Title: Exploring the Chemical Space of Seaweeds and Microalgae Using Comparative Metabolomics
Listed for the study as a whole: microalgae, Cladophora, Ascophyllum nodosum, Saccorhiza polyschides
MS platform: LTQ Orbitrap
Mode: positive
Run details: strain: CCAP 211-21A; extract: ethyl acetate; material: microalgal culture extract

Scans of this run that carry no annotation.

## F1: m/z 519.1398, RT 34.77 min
159.0944 4
164.8134 4
200.9938 4
203.8963 22
203.9811 5
232.8676 4
237.0994 4
239.8410 4
256.7397 4
293.7636 5
299.0620 100
448.7264 4
448.8030 9
503.1082 87

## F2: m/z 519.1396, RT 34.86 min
157.9052 5
201.0290 6
203.8919 27
204.1592 5
228.9152 5
256.7306 5
256.7787 6
280.8594 5
299.0624 100
329.7502 5
389.3409 5
419.0118 5
448.8254 8
503.1087 80

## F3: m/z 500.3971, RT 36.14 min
189.1043 5
203.8996 38
221.8756 5
256.7403 8
256.7903 7
293.6958 7
329.7438 7
333.3751 7
336.0075 6
367.1667 7
389.7541 6
448.8157 14
482.3864 100
483.3904 15

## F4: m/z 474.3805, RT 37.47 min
148.0599 5
201.0348 7
203.8106 9
203.8958 32
203.9806 7
234.1968 5
236.1503 6
256.7164 6
293.7382 5
302.7438 5
448.8458 12
456.3699 100
457.3748 19
468.5282 6

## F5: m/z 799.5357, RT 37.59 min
389.3924 3
448.8421 3
497.3102 100
498.3136 22
538.1915 2
543.2941 30
544.2958 7
603.3138 2
646.3308 2
709.7198 3
717.0280 2
737.6778 3
739.6953 3
779.7292 3

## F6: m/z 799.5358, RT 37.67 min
448.8343 3
497.3105 100
498.3135 24
543.2943 30
544.2969 7
709.7219 3
739.6989 3
779.7287 2

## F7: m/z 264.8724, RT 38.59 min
79.0217 6
98.9054 7
110.0348 6
149.9934 5
201.0350 10
203.8913 38
235.2794 6
236.0530 5
238.9142 7
246.8603 11
251.9870 7
256.7147 6
256.8013 7
264.8725 100

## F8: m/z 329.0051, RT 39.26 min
98.9841 10
174.9921 28
176.9890 14
194.9748 2
195.1220 3
203.8080 3
203.8920 8
250.9998 53
252.0035 9
252.9967 100

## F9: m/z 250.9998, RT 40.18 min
98.9842 75
99.0715 3
114.0528 3
117.9783 3
148.9321 3
172.2122 3
174.9921 100
182.1129 3
201.0281 4
203.8944 21
234.8143 3
237.1819 3
237.2017 4
238.1238 3

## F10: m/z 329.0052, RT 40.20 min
98.9841 16
174.9921 33
176.9891 15
195.1225 3
201.0291 2
203.8938 8
250.9998 57
252.0028 10
252.9967 100

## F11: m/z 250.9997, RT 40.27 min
64.9304 2
83.0607 3
93.9465 3
98.9841 73
105.0357 2
112.1314 2
123.8501 3
138.9862 3
163.9750 3
174.9920 100
201.0283 4
203.8074 3
203.8907 19
224.9441 3

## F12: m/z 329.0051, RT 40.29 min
98.9842 15
174.9920 32
176.9890 15
195.1224 3
203.8917 8
250.9997 50
252.0032 11
252.9967 100

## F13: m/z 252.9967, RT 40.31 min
55.9026 6
55.9180 4
57.0202 6
68.8943 5
98.9841 100
131.1305 5
148.8261 6
149.0281 5
174.9920 64
176.9889 69
203.8932 33
203.9776 6
216.7527 5

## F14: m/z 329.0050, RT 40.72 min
98.9842 12
174.9921 32
176.9889 14
195.1223 3
203.8819 9
203.9666 2
250.9998 53
252.0033 10
252.9967 100

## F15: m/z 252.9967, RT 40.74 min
95.9283 6
97.1130 6
98.9842 100
135.9080 6
137.1617 6
143.1770 6
174.9920 65
176.9890 70
201.0250 7
203.8007 9
203.8858 39
203.9693 7
243.9587 6
247.1492 7

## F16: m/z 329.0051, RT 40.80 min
98.9842 14
174.9921 28
176.9892 13
195.1228 3
203.8900 7
250.9998 54
252.0033 9
252.9968 100

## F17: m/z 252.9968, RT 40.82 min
55.9041 5
72.0782 6
98.9842 100
116.9949 5
136.9199 6
170.1862 7
174.9920 61
175.9952 8
176.9890 64
201.0239 10
203.1823 6
203.8073 6
203.8911 30
203.9765 7

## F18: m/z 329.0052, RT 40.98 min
98.9841 12
174.9920 36
176.9889 16
195.1232 3
203.8873 8
250.9998 56
252.0034 10
252.9968 100

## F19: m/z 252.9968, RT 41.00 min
83.9937 4
93.8727 5
98.9842 100
102.8703 4
123.8649 6
151.1127 5
174.9921 62
176.9890 53
201.0206 6
203.8883 33
219.9808 5
220.8389 5
222.0456 5
240.8925 5

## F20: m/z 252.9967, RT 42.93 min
55.9026 5
85.0539 5
98.9842 100
133.1709 5
133.9980 5
162.9744 5
166.9488 6
174.9920 70
176.9889 63
186.8540 5
201.0192 7
203.7961 6
203.8806 35
235.2565 5

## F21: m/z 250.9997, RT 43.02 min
55.8999 3
67.9564 3
98.9842 81
116.9952 3
140.1692 3
152.0574 3
165.1967 3
174.9920 100
181.0594 3
203.8827 18
203.9673 3
210.2592 3
231.1661 3
240.8367 3

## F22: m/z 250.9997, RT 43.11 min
55.9056 3
63.8857 3
83.0603 3
96.9272 2
98.9842 72
144.0679 2
153.0076 3
174.9920 100
201.9079 2
203.7980 3
203.8819 14
203.9653 3
242.8900 3
243.0759 3

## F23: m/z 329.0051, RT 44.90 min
98.9842 14
174.9920 35
176.9889 15
195.1224 3
203.8761 7
250.9998 55
252.0030 10
252.9967 100

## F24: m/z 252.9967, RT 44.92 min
55.9111 5
69.9034 6
70.9007 5
98.9842 100
106.1099 5
132.8680 5
134.9393 5
137.1651 5
143.9182 6
174.9921 70
176.9891 71
203.8751 30
203.9602 7
237.2514 5

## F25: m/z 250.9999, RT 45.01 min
55.9110 3
86.9296 2
98.9842 76
103.9821 2
105.0361 2
165.8963 3
174.9921 100
176.9444 2
192.0286 2
200.2333 3
201.0069 3
203.8724 15
215.0426 3
228.2034 3
